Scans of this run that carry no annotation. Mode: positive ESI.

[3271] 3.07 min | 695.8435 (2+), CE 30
155.0814 = 22
171.0766 = 12
187.1077 = 99
197.1034 = 32
214.1298 = 23
244.1289 = 10
268.1286 = 23
357.1772 = 39
383.6964 = 11
384.1971 = 10
454.2302 = 100
455.2332 = 21
468.7307 = 15
513.2405 = 28
517.2593 = 12
584.3162 = 14
593.2843 = 10
612.3081 = 19
624.2955 = 14
669.3319 = 37
670.3358 = 12
721.3517 = 27
722.3519 = 11
766.3804 = 15
778.3729 = 16
908.4583 = 48
909.4671 = 15
936.4532 = 96
937.4555 = 48
938.4614 = 11
1033.5143 = 14
1034.5094 = 11
1175.5803 = 19
1176.5775 = 21
1203.5763 = 34
1204.5839 = 21

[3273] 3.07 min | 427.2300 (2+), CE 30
101.0710 = 5
147.0764 = 15
157.1338 = 6
171.0765 = 13
227.1025 = 5
244.1292 = 100
363.7028 = 4
442.2415 = 11
443.2436 = 11
613.3492 = 5
726.3973 = 4

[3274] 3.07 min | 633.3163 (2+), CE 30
133.0609 = 17
147.0764 = 3
155.0819 = 5
171.0766 = 10
198.0873 = 9
216.0988 = 5
226.0833 = 3
226.1194 = 3
242.1139 = 10
244.0928 = 21
244.1287 = 6
257.1247 = 3
270.1094 = 5
283.1031 = 6
284.0857 = 5
301.1142 = 32
313.1865 = 3
327.1293 = 5
341.1819 = 3
344.1552 = 5
447.7445 = 8
497.2822 = 4
537.2786 = 3
554.3045 = 18
555.3088 = 3
633.3256 = 4
653.3760 = 9
724.4111 = 4
781.4305 = 9
877.4579 = 4
894.4791 = 100
895.4820 = 33
896.4309 = 5
965.5137 = 4
1022.5347 = 20
1023.5463 = 8

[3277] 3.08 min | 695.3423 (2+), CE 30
155.0815 = 18
171.0763 = 10
187.1076 = 90
197.1035 = 30
214.1302 = 20
244.1310 = 11
268.1297 = 19
357.1772 = 37
383.6962 = 12
454.2297 = 90
455.2343 = 14
468.7318 = 14
513.2424 = 27
517.2570 = 17
584.3116 = 11
593.2886 = 11
612.3117 = 21
624.2999 = 14
669.3315 = 36
670.3351 = 9
695.3449 = 15
721.3503 = 32
722.3532 = 9
766.3857 = 16
778.3710 = 20
879.4347 = 9
908.4584 = 38
909.4654 = 14
936.4532 = 100
937.4566 = 35
1033.5087 = 22
1034.5085 = 9
1175.5798 = 18
1176.5709 = 18
1203.5763 = 38
1204.5786 = 20

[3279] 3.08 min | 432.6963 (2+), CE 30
102.0549 = 34
110.0712 = 16
120.0809 = 16
127.0868 = 15
129.1022 = 18
130.0502 = 23
143.0816 = 21
148.0604 = 48
155.0815 = 19
171.0766 = 41
187.0707 = 11
187.1071 = 9
187.1445 = 8
201.1234 = 8
205.0812 = 14
251.1522 = 9
260.1376 = 24
263.1038 = 8
300.1187 = 12
316.6612 = 79
317.1621 = 21
318.1297 = 45
343.1718 = 10
345.1719 = 26
345.6746 = 9
400.1933 = 17
519.2676 = 100
520.2718 = 21
547.2625 = 54
548.2649 = 13
576.2861 = 9
596.3150 = 10
689.3369 = 18
690.3365 = 9
717.3318 = 25
718.3372 = 8

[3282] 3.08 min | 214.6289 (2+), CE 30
70.0651 = 100
84.0444 = 28
86.0964 = 13
115.0866 = 9
127.5968 = 9
130.0498 = 34
157.1336 = 10
169.1333 = 6
185.1286 = 4
227.1021 = 5

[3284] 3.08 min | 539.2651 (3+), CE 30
155.0820 = 14
171.0765 = 37
244.1656 = 40
286.1401 = 23
295.6556 = 43
301.1875 = 52
309.6534 = 14
352.6779 = 18
372.2273 = 45
380.6922 = 23
383.1922 = 100
394.6867 = 18
395.1867 = 13
409.2014 = 14
416.2065 = 23
442.7291 = 28
443.2291 = 15
501.2501 = 16
528.3177 = 54
590.3091 = 19
618.3000 = 37
643.3410 = 79
644.3450 = 24
675.3218 = 13
694.8498 = 46
695.3523 = 25
704.3473 = 45
705.3512 = 15
714.3793 = 28
732.3383 = 27
751.3734 = 22
751.8710 = 20
771.4012 = 51
772.4018 = 17
788.3700 = 16
884.4472 = 29

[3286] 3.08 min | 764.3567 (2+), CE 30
171.0765 = 27
260.1241 = 100
261.1268 = 7
300.1187 = 7
303.1298 = 5
371.1544 = 3
506.2284 = 6
548.7741 = 6
560.2307 = 3
728.3319 = 4
1011.4517 = 7
1013.4990 = 7
1084.5385 = 7
1096.5375 = 13
1097.5415 = 5
1124.5341 = 16
1125.5365 = 6
1155.5035 = 10
1156.5031 = 5
1240.5923 = 47
1241.5940 = 22
1268.5879 = 26
1269.5907 = 12
1270.6005 = 4

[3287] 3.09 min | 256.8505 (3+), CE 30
81.0698 = 21
84.0809 = 8
85.0648 = 28
86.0964 = 27
114.5651 = 12
123.0784 = 12
123.1168 = 64
124.1204 = 6
129.1019 = 13
143.0941 = 100
143.5955 = 16
145.0497 = 7
156.0768 = 5
162.0757 = 14
165.1072 = 7
169.0972 = 10
184.1331 = 31
184.6348 = 9
190.1246 = 27
190.4583 = 9
193.1383 = 37
193.6402 = 8
202.1072 = 60
204.7999 = 5
206.1458 = 7
223.4869 = 13
223.8216 = 5
227.1395 = 11
234.1775 = 27
245.1494 = 30
264.6665 = 14
284.1841 = 5
302.1957 = 47
303.2000 = 9
314.7123 = 9
345.2384 = 17

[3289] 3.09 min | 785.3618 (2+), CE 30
155.0817 = 3
171.0765 = 31
188.1033 = 3
189.0870 = 4
260.1241 = 100
261.1274 = 8
284.1599 = 4
300.1180 = 9
527.2349 = 5
543.2654 = 4
569.7822 = 6
584.2777 = 5
728.3328 = 4
883.3823 = 5
992.5189 = 3
999.4529 = 3
1027.4413 = 9
1028.4473 = 4
1053.4703 = 5
1055.5116 = 7
1126.5503 = 5
1138.5476 = 12
1139.5526 = 4
1166.5406 = 12
1167.5428 = 5
1197.5183 = 8
1198.5078 = 3
1282.6036 = 49
1283.6047 = 21
1310.6002 = 26
1311.5986 = 12
1312.6038 = 4

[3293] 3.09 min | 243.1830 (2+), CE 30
62.0601 = 20
81.0699 = 5
102.0913 = 100
103.0948 = 4
123.1168 = 35
128.1067 = 4
243.1829 = 39
302.1962 = 65
303.1995 = 9
424.3059 = 12

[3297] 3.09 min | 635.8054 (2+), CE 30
143.0816 = 10
147.0764 = 5
171.0764 = 29
187.0714 = 4
244.1291 = 4
260.1241 = 100
261.1270 = 7
471.2320 = 5
770.3465 = 4
797.4245 = 4
870.4091 = 3
898.3998 = 20
899.4044 = 6
983.4904 = 75
984.4919 = 29
1011.4842 = 32
1012.4882 = 14

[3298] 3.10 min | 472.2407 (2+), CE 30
102.0550 = 42
110.0712 = 4
118.0862 = 7
127.0867 = 8
129.1021 = 11
155.0815 = 13
171.0770 = 5
173.0919 = 12
180.1130 = 9
181.0971 = 33
183.1128 = 27
187.1077 = 19
189.0866 = 7
201.1231 = 5
208.1081 = 53
209.0920 = 39
211.1075 = 4
226.1194 = 5
227.1010 = 4
229.1183 = 66
244.1298 = 15
247.1293 = 6
310.1398 = 3
337.1497 = 6
338.1347 = 25
344.1828 = 6
355.1615 = 23
409.2085 = 4
454.2297 = 100
455.2226 = 5
560.2778 = 3
588.2736 = 13
673.3600 = 4
730.3807 = 4
758.3796 = 7

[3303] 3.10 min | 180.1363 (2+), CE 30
69.0698 = 12
72.0808 = 29
84.0808 = 61
85.0842 = 3
86.0964 = 100
87.0995 = 4
101.1073 = 5
118.0862 = 4
129.1021 = 33
147.1127 = 12
229.1544 = 13
246.1811 = 24
247.1848 = 3

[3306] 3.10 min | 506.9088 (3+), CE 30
156.0768 = 45
171.0765 = 59
171.1126 = 23
213.0981 = 37
230.1137 = 12
244.1296 = 11
254.1133 = 33
260.1245 = 35
272.1245 = 42
305.6505 = 29
306.1522 = 11
318.1122 = 18
325.1490 = 14
337.6501 = 75
338.1499 = 29
343.1578 = 16
382.1702 = 51
396.1890 = 14
396.5223 = 11
398.2039 = 11
400.1822 = 42
462.2009 = 28
485.2724 = 55
486.2760 = 13
495.2567 = 22
513.2677 = 24
561.2454 = 12
593.7814 = 17
594.2807 = 12
610.2968 = 47
611.2968 = 11
674.2933 = 100
675.2933 = 26
726.3900 = 32
754.3850 = 15
844.3979 = 19

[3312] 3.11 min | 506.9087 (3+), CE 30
156.0768 = 60
171.0766 = 64
171.1130 = 28
213.0986 = 55
228.0988 = 13
230.1132 = 12
254.1134 = 45
260.1241 = 22
272.1242 = 45
305.6504 = 43
306.1517 = 14
318.1102 = 20
322.1501 = 14
325.1496 = 19
337.6501 = 79
338.1504 = 24
382.1702 = 52
398.2020 = 13
400.1815 = 52
462.2028 = 25
485.2716 = 74
486.2769 = 20
495.2555 = 28
513.2650 = 27
519.2250 = 14
561.2459 = 18
561.7827 = 16
593.7784 = 24
594.2816 = 18
610.2936 = 59
611.3021 = 17
674.2930 = 100
675.2950 = 33
676.2936 = 13
726.3886 = 21
844.3950 = 20

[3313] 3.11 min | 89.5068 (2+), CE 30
42.0338 = 10
44.0495 = 53
68.9937 = 4
72.0444 = 5
72.0808 = 3
77.5004 = 4
77.9988 = 81
87.0041 = 100
87.5054 = 5
89.5068 = 16
96.0097 = 3
98.5120 = 16
110.0199 = 3
113.9636 = 25
131.9744 = 11

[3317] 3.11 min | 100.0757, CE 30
72.0808 = 1
100.0757 = 100

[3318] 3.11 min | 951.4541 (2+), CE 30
155.0816 = 10
171.0764 = 7
187.0733 = 7
187.1075 = 30
268.1288 = 15
357.1778 = 24
454.2298 = 100
455.2328 = 15
511.2503 = 10
624.2975 = 23
721.3510 = 46
722.3548 = 12
726.3531 = 23
778.3735 = 30
779.3759 = 11
951.4650 = 11
1025.4655 = 32
1026.4667 = 9
1096.5391 = 15
1124.5341 = 20
1125.5427 = 7
1153.5631 = 8
1176.5514 = 9
1181.5552 = 39
1182.5559 = 15
1262.6147 = 8
1278.6046 = 13
1389.6829 = 15
1390.6689 = 10
1420.6837 = 20
1421.6843 = 10
1448.6770 = 50
1449.6758 = 30
1557.7529 = 7
1715.8209 = 10
1716.7789 = 7

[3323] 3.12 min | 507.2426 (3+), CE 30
156.0768 = 61
171.0764 = 56
171.1131 = 20
213.0980 = 46
230.1137 = 16
254.1140 = 35
260.1244 = 10
272.1233 = 47
305.6504 = 38
318.1127 = 15
325.1516 = 19
337.6494 = 62
338.1500 = 34
343.1600 = 12
357.1871 = 14
382.1698 = 46
383.1747 = 15
396.1872 = 13
400.1816 = 40
462.2026 = 22
485.2733 = 56
486.2729 = 17
495.2558 = 24
513.2675 = 24
514.2721 = 11
519.2245 = 10
561.2427 = 14
561.7792 = 13
593.7811 = 23
610.2942 = 49
611.2959 = 14
674.2939 = 100
675.2998 = 33
676.2905 = 14
780.3937 = 13
844.3998 = 21

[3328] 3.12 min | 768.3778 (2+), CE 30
155.0818 = 13
171.0768 = 9
184.1697 = 35
189.0872 = 38
268.1295 = 23
286.1397 = 100
287.1429 = 9
325.1500 = 8
385.2700 = 24
456.2099 = 22
467.3475 = 27
553.2617 = 70
554.2651 = 12
588.2747 = 27
610.2823 = 19
616.8042 = 13
617.3029 = 10
668.4426 = 8
673.3643 = 10
701.3585 = 18
758.3794 = 22
759.3814 = 8
835.3961 = 12
898.4716 = 24
899.4753 = 8
926.4675 = 25
927.4680 = 9
955.4926 = 22
956.4954 = 7
983.4908 = 85
984.4919 = 31
1080.5396 = 11
1222.6172 = 25
1223.6146 = 11
1250.6128 = 50
1251.6174 = 23

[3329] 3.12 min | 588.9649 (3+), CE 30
155.0815 = 10
171.0768 = 7
177.1022 = 87
178.1051 = 8
187.1078 = 9
189.0869 = 9
215.1396 = 7
245.1131 = 39
292.6617 = 11
315.1711 = 9
318.1294 = 16
334.1800 = 7
343.1626 = 7
361.1740 = 11
382.7054 = 21
383.2075 = 8
456.2173 = 7
497.2815 = 14
554.3060 = 17
612.3096 = 9
631.3421 = 10
667.3535 = 80
668.3518 = 21
724.3782 = 20
724.8724 = 15
740.3690 = 10
764.4101 = 12
772.3851 = 10
772.8766 = 8
780.8988 = 100
781.3958 = 98
781.8986 = 35
797.3936 = 26
798.3871 = 17
821.4239 = 25
1105.5831 = 8

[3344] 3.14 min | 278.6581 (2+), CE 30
70.0651 = 94
72.0808 = 77
74.0601 = 7
84.0444 = 19
84.0808 = 7
86.0964 = 28
101.0711 = 5
102.0550 = 5
115.0864 = 6
116.0705 = 9
120.0806 = 6
127.0867 = 15
129.1022 = 100
130.0497 = 19
130.1058 = 5
136.0757 = 6
141.1022 = 7
147.0765 = 16
155.0816 = 22
157.0972 = 19
169.1333 = 7
172.1078 = 3
187.1080 = 4
211.1444 = 4
214.1183 = 6
215.1391 = 39
227.1008 = 7
233.1320 = 5
244.1292 = 41
244.1625 = 3
245.1317 = 5
256.1664 = 4
284.1250 = 5
285.1930 = 4
301.1512 = 15
313.1877 = 7

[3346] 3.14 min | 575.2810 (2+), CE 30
127.0870 = 9
143.0817 = 14
143.1177 = 47
155.0816 = 15
171.0763 = 59
171.1120 = 10
187.0714 = 12
204.0982 = 12
226.1183 = 41
244.0929 = 17
268.1293 = 22
284.1237 = 43
285.1566 = 41
301.1505 = 59
325.1519 = 10
339.1663 = 36
358.1711 = 13
368.1927 = 15
373.1336 = 10
396.1884 = 53
410.2433 = 17
412.1804 = 10
428.2130 = 15
438.1919 = 15
454.1916 = 18
471.2195 = 96
472.2207 = 16
481.2388 = 28
509.2344 = 100
510.2352 = 18
651.3268 = 19
661.2974 = 14
679.3077 = 56
680.3112 = 14
712.3241 = 11
809.3785 = 16

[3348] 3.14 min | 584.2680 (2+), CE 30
143.0815 = 5
143.1180 = 4
171.0764 = 24
242.1136 = 11
244.1289 = 13
301.1109 = 6
339.1657 = 5
414.1573 = 100
415.1727 = 5

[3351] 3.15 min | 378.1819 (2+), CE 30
84.0443 = 12
86.0600 = 36
86.0964 = 53
90.0548 = 4
102.0550 = 18
110.0712 = 6
120.0808 = 3
127.0863 = 8
129.1018 = 5
130.0498 = 17
143.0814 = 7
143.1178 = 100
144.1218 = 6
147.0764 = 4
148.0605 = 27
155.0809 = 10
170.0453 = 6
171.0764 = 40
171.1124 = 13
177.0949 = 9
187.0708 = 9
205.0819 = 14
211.1081 = 5
268.1295 = 16
300.1185 = 4
318.1294 = 28
325.1508 = 5
341.1434 = 4
381.1752 = 10
410.2529 = 5
415.1824 = 41
416.1862 = 8
438.1927 = 15
472.2050 = 3
485.2459 = 3
585.2515 = 4

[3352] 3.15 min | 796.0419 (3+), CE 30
169.0972 = 33
169.1333 = 50
171.0763 = 50
188.1024 = 16
226.1187 = 54
242.1132 = 45
244.1291 = 100
268.1292 = 33
301.1506 = 84
339.2068 = 58
367.1973 = 44
396.2331 = 18
412.1816 = 25
424.2196 = 37
483.2182 = 28
497.2737 = 28
608.3058 = 18
610.3163 = 18
667.3408 = 80
668.3446 = 35
841.3807 = 19
859.8865 = 18
860.3840 = 19
898.4000 = 43
899.3960 = 19
1208.5645 = 28
1236.5626 = 47
1237.5612 = 24
1449.6654 = 22
1450.6660 = 16
1477.6665 = 41
1478.6715 = 30
1690.8024 = 20
1691.7644 = 19
1718.7804 = 36
1719.7722 = 38

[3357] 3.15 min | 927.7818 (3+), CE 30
242.1134 = 39
259.1398 = 7
299.1347 = 9
327.2023 = 20
342.1749 = 9
355.1968 = 11
370.1704 = 23
455.2614 = 13
483.2560 = 13
709.3693 = 25
709.8703 = 19
724.3468 = 10
724.6826 = 9
795.3925 = 57
795.8927 = 43
796.3931 = 18
852.9034 = 11
916.9354 = 8
1001.4889 = 7
1029.9861 = 9
1077.0137 = 7
1077.5127 = 12
1078.0038 = 7
1086.0222 = 83
1086.5138 = 100
1087.0013 = 43
1087.4935 = 14
1121.5411 = 9
1122.0350 = 10
1150.0419 = 46
1150.5460 = 50
1151.0402 = 26
1151.5421 = 10
1206.5830 = 11
1207.0861 = 15
1207.5870 = 8

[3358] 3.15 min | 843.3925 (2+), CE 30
155.0814 = 12
169.0972 = 14
171.0763 = 10
211.1080 = 7
244.1291 = 50
268.1292 = 30
301.1509 = 10
325.1509 = 9
339.1649 = 12
414.1978 = 49
424.2237 = 9
436.2168 = 7
511.2511 = 100
512.2552 = 18
535.2506 = 8
568.2727 = 14
592.2736 = 6
624.2639 = 13
681.3197 = 18
695.2976 = 7
734.3145 = 8
752.3192 = 15
762.3461 = 6
778.3716 = 45
779.3776 = 12
833.3792 = 7
835.3948 = 27
836.3929 = 10
851.3877 = 11
890.3996 = 10
908.4080 = 14
909.4136 = 6
1019.4436 = 13
1157.5336 = 7
1175.5336 = 20
1176.5388 = 10

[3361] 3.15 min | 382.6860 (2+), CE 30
84.0444 = 9
84.0808 = 18
101.1074 = 4
102.0549 = 12
115.0391 = 3
129.1022 = 15
130.0864 = 6
139.0864 = 6
147.1128 = 17
167.0815 = 45
178.0498 = 11
185.0921 = 8
195.0763 = 29
196.0603 = 28
196.0807 = 3
213.0870 = 9
217.1334 = 25
226.1549 = 15
231.0795 = 3
244.1654 = 100
245.1285 = 8
245.1684 = 10
259.0746 = 18
264.1346 = 4
277.0853 = 4
341.6818 = 7
391.2342 = 11
411.2027 = 4
439.1970 = 3
488.2868 = 17
489.2896 = 4

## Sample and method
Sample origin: Lacticaseibacillus casei
Acquired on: Thermo Orbitrap Exploris 120
This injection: time: 2 hours; medium: MRS; treatment: hydrogen peroxide oxidative stress; dose: 1.5 mM; genotype: wild type; method: positive ion mode, reversed phase; material: bacterial cells
Study: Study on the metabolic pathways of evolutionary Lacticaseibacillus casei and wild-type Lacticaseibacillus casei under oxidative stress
